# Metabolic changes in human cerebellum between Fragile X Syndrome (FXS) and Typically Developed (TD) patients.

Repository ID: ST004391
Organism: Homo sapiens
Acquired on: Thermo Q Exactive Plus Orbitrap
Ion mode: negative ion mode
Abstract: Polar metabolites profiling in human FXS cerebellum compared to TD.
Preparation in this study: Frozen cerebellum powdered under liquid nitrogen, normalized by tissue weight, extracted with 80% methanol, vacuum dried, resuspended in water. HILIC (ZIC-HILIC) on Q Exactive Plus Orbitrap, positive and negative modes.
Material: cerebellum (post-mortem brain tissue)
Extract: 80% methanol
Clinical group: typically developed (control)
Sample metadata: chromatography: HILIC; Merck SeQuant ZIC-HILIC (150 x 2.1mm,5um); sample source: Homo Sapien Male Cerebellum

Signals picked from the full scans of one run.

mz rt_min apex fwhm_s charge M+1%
145.051 2.46 2.5e5 18 - -
213.963 2.50 3.7e5 9 1 7
202.108 2.55 1.7e6 6 1 11
236.093 2.55 9.8e5 4 1 13
115.075 2.55 5.1e5 288 1 9
464.302 2.55 3.4e5 6 1 30
229.155 2.55 2.7e5 6 1 16
917.481 2.58 3.7e6 9 2 96
931.496 2.58 1.6e6 10 2 103
926.486 2.58 2.3e5 10 2 104
133.991 2.60 2.8e5 108 - -
107.035 2.65 3.6e5 9 - -
94.979 2.67 2.8e5 4 - -
93.033 2.70 1.3e6 15 - -
117.927 2.70 2.4e5 7 - -
106.040 2.72 2.2e6 10 1 5
83.024 2.72 6.6e5 4 - -
109.039 2.72 5.1e5 15 1 7
145.051 2.72 4.6e5 4 - -
132.056 2.72 4.4e5 13 - -
91.021 2.72 3.3e5 29 - -
91.029 2.72 2.7e5 7 - -
91.021 2.80 3.0e5 4 - -
143.107 2.80 2.8e5 50 - -
117.927 2.80 2.7e5 6 - -
93.033 2.82 1.3e6 20 - -
80.964 2.82 2.8e5 15 - -
94.979 2.85 3.0e5 6 - -
83.024 2.85 2.4e5 6 - -
106.040 2.87 1.7e6 10 - -
107.035 2.87 6.2e5 10 - -
132.056 2.87 4.0e5 9 1 9
145.051 2.87 3.2e5 10 1 9
129.091 2.89 4.7e5 15 - -
146.965 2.92 2.3e5 7 - -
121.028 2.99 2.4e5 20 - -
91.021 3.02 2.6e5 28 - -
190.054 3.04 1.9e6 28 - -
117.927 3.04 2.8e5 6 - -
106.040 3.09 1.7e6 7 1 7
145.051 3.09 3.3e5 7 - -
89.023 3.14 2.6e5 104 - -
146.965 3.14 2.6e5 13 - -
117.927 3.16 3.2e5 7 - -
93.033 3.19 1.3e6 12 - -
129.091 3.19 5.1e5 7 - -
121.040 3.19 3.2e5 7 - -
117.054 3.28 3.5e5 20 1 7
94.979 3.31 3.0e5 15 - -
106.040 3.33 1.9e6 6 - -
132.056 3.33 4.9e5 6 - -
129.091 3.33 4.8e5 6 - -
146.024 3.38 2.4e5 56 - -
94.979 3.43 3.3e5 6 - -
124.990 3.43 2.6e5 10 - -
117.927 3.46 3.3e5 10 - -
106.040 3.48 1.1e6 6 - -
129.091 3.50 4.9e5 9 - -
80.964 3.50 2.8e5 12 - -
143.107 3.50 2.7e5 10 - -
94.979 3.55 3.2e5 9 - -
117.927 3.63 3.6e5 7 - -
94.979 3.65 3.2e5 4 - -
146.965 3.65 3.1e5 40 - -
106.040 3.68 2.6e6 4 1 6
107.035 3.68 9.1e5 7 - -
132.056 3.68 5.4e5 7 - -
109.039 3.68 5.2e5 7 1 5
145.051 3.68 4.5e5 7 - -
83.024 3.68 4.0e5 6 - -
80.964 3.68 2.9e5 10 - -
91.029 3.68 2.9e5 7 - -
120.056 3.68 2.4e5 6 - -
171.067 3.68 2.3e5 7 - -
106.040 3.72 1.3e6 10 - -
93.033 3.77 1.3e6 23 - -
80.964 3.80 2.5e5 7 - -
117.927 3.87 3.9e5 13 - -
146.965 3.89 3.2e5 9 - -
106.040 3.97 1.0e6 9 - -
129.091 3.99 5.4e5 7 - -
94.979 3.99 3.2e5 6 - -
111.019 4.02 3.6e6 12 1 5
117.927 4.02 4.0e5 7 - -
146.965 4.02 3.1e5 4 - -
80.964 4.07 2.9e5 19 - -
83.024 4.09 3.9e5 7 - -
146.024 4.09 2.5e5 37 - -
106.040 4.14 2.6e6 12 1 5
132.056 4.14 5.5e5 12 1 7
109.039 4.14 5.2e5 18 - -
145.051 4.14 5.2e5 12 1 6
148.051 4.14 2.8e5 12 - -
91.029 4.14 2.6e5 12 - -
134.035 4.14 2.4e5 13 - -
171.067 4.14 2.3e5 12 - -
131.035 4.14 2.3e5 12 - -
94.979 4.16 3.4e5 10 - -
146.965 4.16 3.3e5 9 - -
103.039 4.21 1.0e6 16 - -
107.035 4.21 9.5e5 12 1 5
83.024 4.21 4.0e5 4 - -
93.033 4.26 1.4e6 15 - -
146.965 4.26 3.1e5 6 - -
146.024 4.29 2.3e5 10 - -
217.119 4.29 2.3e5 25 1 10
117.927 4.31 3.9e5 7 - -
106.040 4.36 9.9e5 7 - -
129.091 4.36 5.3e5 25 - -
109.039 4.36 2.4e5 16 - -
146.024 4.38 2.4e5 6 - -
94.979 4.41 3.6e5 12 - -
143.107 4.46 2.9e5 79 - -
218.103 4.53 4.6e6 20 1 10
318.029 4.53 1.0e6 19 1 14
106.040 4.53 8.2e5 6 - -
281.099 4.53 4.5e5 21 1 11
94.979 4.55 3.9e5 6 - -
93.033 4.63 1.4e6 7 - -
129.091 4.63 5.6e5 20 - -
84.950 4.63 3.2e5 6 - -
112.050 4.65 1.4e6 12 1 5
82.953 4.65 9.2e5 6 - -
94.979 4.65 4.1e5 15 - -
106.040 4.67 8.0e5 7 - -
117.927 4.67 3.9e5 7 - -
146.024 4.67 2.3e5 20 - -
130.050 4.72 4.1e5 16 1 7
327.024 4.72 3.4e5 8 1 12
181.050 4.75 3.3e5 13 1 10
132.056 4.77 2.4e5 12 1 5
164.071 4.82 4.8e6 13 1 10
111.019 4.82 9.4e5 15 1 4
134.894 4.82 6.0e5 29 - -
117.927 4.82 4.6e5 16 - -
133.991 4.82 3.4e5 58 - -
306.058 4.82 1.7e6 13 - -
243.062 4.84 9.0e5 12 1 10
360.998 4.84 3.9e5 13 - -
190.071 4.84 2.4e5 15 - -
109.039 4.87 3.2e5 10 - -
106.040 4.89 1.3e6 6 - -
94.979 4.89 4.5e5 6 - -
145.051 4.89 2.4e5 10 - -
103.039 4.92 2.9e5 9 - -
146.965 4.94 3.4e5 10 - -
93.033 4.99 1.3e6 20 - -
89.023 5.01 2.1e6 6 - -
143.107 5.01 2.9e5 6 - -
146.024 5.01 2.6e5 29 1 9
136.033 5.04 5.8e5 6 - -
117.927 5.06 4.9e5 9 - -
94.979 5.06 4.7e5 12 - -
132.056 5.06 4.2e5 10 - -
91.039 5.08 1.2e6 13 - -
157.012 5.08 3.8e5 19 - -
293.052 5.09 5.7e5 13 1 12
220.008 5.09 2.4e5 19 - -
135.030 5.11 1.1e7 14 1 6
234.956 5.11 2.9e6 13 - -
130.086 5.11 2.3e5 4 - -
106.040 5.13 2.1e6 10 - -
107.035 5.13 7.4e5 10 - -
83.024 5.13 6.1e5 6 - -
129.091 5.13 5.8e5 41 - -
109.040 5.13 5.4e5 12 - -
145.051 5.13 4.6e5 10 - -
92.024 5.13 4.0e5 12 - -
82.028 5.13 2.5e5 6 - -
89.023 5.16 6.2e7 4 - -
199.037 5.16 3.1e6 14 1 6
298.963 5.16 1.1e6 14 - -
89.023 5.20 9.0e7 6 1 3
87.007 5.23 2.8e5 14 - -
89.023 5.28 8.0e7 6 1 3
134.894 5.28 7.4e5 38 - -
100.932 5.30 3.1e5 12 - -
136.891 5.30 2.6e5 80 - -
130.086 5.33 9.3e6 13 1 6
143.107 5.33 2.9e5 13 - -
89.023 5.35 2.5e7 6 - -
106.040 5.37 2.8e6 7 1 6
107.035 5.37 9.2e5 6 - -
132.056 5.37 6.3e5 6 - -
145.051 5.37 5.6e5 6 - -
157.051 5.37 2.8e5 6 - -
171.067 5.37 2.8e5 6 - -
131.035 5.37 2.7e5 6 - -
148.051 5.37 2.6e5 6 - -
91.029 5.37 2.5e5 7 - -
120.056 5.37 2.3e5 6 - -
146.965 5.42 9.1e5 16 - -
161.913 5.42 4.9e5 16 - -
93.033 5.45 1.3e6 10 - -
89.023 5.47 4.1e6 4 - -
94.979 5.47 5.9e5 7 - -
106.040 5.54 1.9e6 4 - -
145.051 5.54 4.0e5 6 - -
131.035 5.54 2.4e5 6 - -
217.083 5.57 1.0e6 16 1 9
89.023 5.59 2.9e6 16 - -
94.979 5.59 5.7e5 6 - -
117.927 5.59 4.7e5 15 - -
267.074 5.62 9.3e5 14 1 11
146.024 5.62 2.4e5 12 1 12
317.008 5.62 2.3e5 13 - -
228.960 5.64 2.3e5 13 1 25
128.034 5.66 1.8e7 13 1 6
227.960 5.66 2.4e6 13 1 2
93.033 5.66 1.3e6 15 - -
129.091 5.69 5.7e5 13 - -
115.075 5.74 5.0e5 38 - -
148.043 5.76 1.7e6 12 1 9
93.033 5.76 1.3e6 7 - -
134.894 5.76 5.5e5 6 - -
106.040 5.79 1.8e6 7 1 6
107.035 5.79 5.9e5 7 - -
109.040 5.79 4.5e5 7 - -
83.024 5.79 3.9e5 7 - -
132.056 5.79 3.9e5 7 - -
145.051 5.79 3.6e5 7 - -
100.932 5.79 3.1e5 13 - -
203.082 5.81 1.4e6 13 1 12
94.979 5.81 6.3e5 13 - -
146.965 5.86 4.2e5 16 - -
93.033 5.91 1.3e6 25 - -
146.045 5.93 7.4e5 6 - -
117.927 5.93 5.3e5 16 - -
192.033 5.93 3.9e5 13 1 6
114.933 5.93 2.5e5 36 - -
129.091 5.96 5.8e5 25 - -
80.964 5.98 2.7e5 41 - -
107.035 5.98 2.6e5 6 - -
124.990 6.05 9.8e5 12 1 2
94.979 6.08 6.3e5 22 - -
117.927 6.08 5.5e5 22 - -
189.040 6.08 4.4e5 12 1 6
283.079 6.13 3.5e5 15 1 9
89.023 6.17 1.5e6 18 - -
163.060 6.17 5.6e5 12 1 7
146.024 6.22 2.5e5 22 - -
143.107 6.30 3.3e5 112 - -
93.033 6.32 1.3e6 6 - -
150.017 6.32 2.8e5 20 - -
151.025 6.39 8.9e6 15 1 6
250.951 6.39 1.8e6 13 - -
129.091 6.42 5.9e5 19 - -
93.033 6.44 1.3e6 13 - -
214.021 6.44 3.3e5 16 - -
116.071 6.47 3.2e6 13 1 6
117.927 6.47 5.0e5 20 - -
94.979 6.49 6.4e5 16 - -
152.995 6.52 3.3e5 12 - -
146.024 6.52 2.6e5 18 - -
89.023 6.64 1.2e6 10 - -
146.965 6.69 3.8e5 4 - -
121.028 6.69 2.3e5 10 - -
254.015 6.73 3.2e5 56 - -
146.024 6.73 2.4e5 23 - -
114.055 6.76 2.1e6 13 1 6
94.979 6.76 6.2e5 6 - -
146.965 6.76 3.9e5 4 - -
133.991 6.76 2.4e5 33 - -
146.965 6.83 3.8e5 7 - -
180.066 6.86 3.5e6 12 1 9
151.060 6.86 1.2e6 12 1 6
194.905 6.86 8.1e5 61 - -
250.987 6.86 2.9e5 11 - -
202.048 6.88 2.9e5 15 1 9
94.979 6.90 6.3e5 20 - -
129.091 6.90 6.0e5 64 - -
115.075 6.90 5.0e5 29 - -
117.927 6.93 5.8e5 45 - -
114.933 6.93 2.7e5 7 - -
90.932 6.98 2.7e5 23 - -
135.029 7.05 2.4e5 4 - -
146.024 7.05 2.3e5 13 - -
106.040 7.07 8.1e5 7 - -
93.033 7.10 1.3e6 33 - -
89.023 7.10 1.2e6 6 - -
283.079 7.10 3.2e5 13 1 12
90.932 7.10 3.1e5 23 - -
121.028 7.12 2.5e5 13 - -
135.029 7.20 3.1e6 12 1 5
106.040 7.24 1.6e6 6 1 5
89.023 7.24 1.2e6 6 - -
107.035 7.24 6.0e5 6 - -
109.040 7.24 4.4e5 6 - -
83.024 7.24 3.8e5 6 - -
145.051 7.24 3.4e5 6 - -
132.056 7.24 3.3e5 6 - -
93.033 7.27 1.2e6 7 - -
167.020 7.27 8.0e5 10 1 6
165.005 7.29 3.2e5 12 1 5
115.075 7.32 4.9e5 23 - -
94.979 7.39 6.2e5 9 - -
245.043 7.42 9.9e5 13 1 7
132.899 7.46 4.3e5 6 - -
89.023 7.49 1.1e6 16 - -
181.071 7.54 2.0e6 15 1 7
98.966 7.54 4.5e5 7 - -
174.839 7.54 3.1e5 9 - -
134.894 7.56 1.6e7 13 1 0
135.894 7.56 1.8e6 13 1 6
217.048 7.56 1.4e6 12 1 8
96.969 7.56 1.2e6 12 - -
153.868 7.56 1.1e6 9 - -
132.899 7.56 8.5e5 7 - -
155.865 7.56 7.3e5 9 - -
226.996 7.56 5.3e5 15 - -
165.836 7.56 3.3e5 9 - -
163.839 7.56 3.2e5 10 - -
172.842 7.56 3.0e5 9 - -
162.842 7.56 2.7e5 9 - -
98.966 7.61 4.5e5 6 - -
94.979 7.63 6.0e5 9 - -
106.040 7.68 9.7e5 19 1 7
107.035 7.68 4.1e5 13 - -
117.927 7.71 4.6e5 6 - -
94.979 7.76 5.9e5 4 - -
121.028 7.78 2.6e5 26 - -
194.905 7.80 7.1e5 16 - -
117.927 7.80 5.5e5 6 1 9
308.099 7.81 7.3e5 11 1 13
106.040 7.83 2.9e5 4 - -
259.091 7.83 2.5e5 7 1 13
203.028 7.83 2.3e5 10 - -
114.933 7.83 2.3e5 45 - -
118.050 7.85 2.4e6 12 1 4
89.023 7.85 1.2e6 17 - -
100.932 7.85 2.3e5 10 - -
88.039 7.88 1.2e6 4 - -
298.115 7.88 2.3e5 9 1 13
94.979 7.90 6.1e5 12 - -
129.018 7.90 2.3e5 17 - -
93.033 7.92 1.3e6 44 - -
146.024 7.92 2.5e5 39 - -
88.039 7.95 1.4e7 9 - -
195.050 7.95 1.3e6 13 1 6
154.061 7.95 6.3e5 20 1 8
227.992 7.95 3.1e5 23 1 8
112.050 7.97 3.5e5 6 - -
152.043 7.97 2.3e5 19 - -
165.040 8.00 3.0e6 10 1 5
143.107 8.00 3.1e5 51 - -
283.114 8.00 1.1e6 13 1 9
130.061 8.02 1.0e7 11 1 4
112.050 8.02 9.0e5 6 1 6
229.987 8.02 8.5e5 13 1 1
94.979 8.02 6.6e5 4 - -
89.042 8.02 4.8e5 11 - -
261.132 8.02 4.3e5 9 - -
318.096 8.04 8.3e5 10 1 10
171.006 8.04 7.0e5 11 1 4
387.165 8.04 5.3e5 10 1 13
211.082 8.07 3.9e5 10 1 9
121.028 8.07 2.9e5 17 - -
89.023 8.09 1.1e6 32 - -
112.050 8.09 1.0e6 14 - -
106.040 8.14 5.6e5 17 1 6
298.113 8.14 3.5e5 5 1 11
107.035 8.14 2.4e5 16 - -
294.029 8.14 2.2e5 12 1 11
128.034 8.16 3.3e5 6 - -
182.986 8.19 5.4e5 7 - -
100.932 8.19 5.1e5 9 - -
202.072 8.19 4.8e5 10 1 10
200.997 8.19 4.5e5 7 - -
244.987 8.19 3.2e5 6 - -
115.920 8.19 3.0e5 6 - -
313.113 8.19 2.9e5 6 1 14
319.078 8.19 2.5e5 10 1 14
146.024 8.19 2.5e5 14 - -
142.998 8.19 2.4e5 19 - -
292.059 8.19 3.8e5 10 1 6
346.056 8.19 2.5e5 12 - -
145.061 8.21 1.5e7 14 1 0
93.033 8.21 1.3e6 10 - -
146.064 8.21 8.0e5 14 1 11
127.050 8.21 7.3e5 16 1 7
115.075 8.21 5.6e5 72 - -
167.043 8.21 3.2e5 19 - -
165.018 8.21 2.9e5 69 1 10
131.045 8.21 2.6e5 6 - -
87.007 8.21 2.3e5 16 - -
271.004 8.24 6.1e5 14 1 5
128.034 8.24 4.0e5 9 - -
143.107 8.24 3.3e5 26 - -
223.932 8.24 2.6e5 17 - -
274.950 8.26 2.2e6 14 - -
316.034 8.26 2.8e5 13 1 11
124.006 8.28 1.4e7 13 1 2
174.016 8.28 5.8e5 12 - -
175.024 8.31 2.9e7 12 1 7
300.040 8.31 1.7e6 10 1 9
218.067 8.31 7.0e5 14 1 9
351.057 8.31 6.7e5 6 1 15
249.022 8.31 5.8e5 10 1 4
115.002 8.31 4.2e5 12 - -
129.018 8.31 3.9e5 30 - -
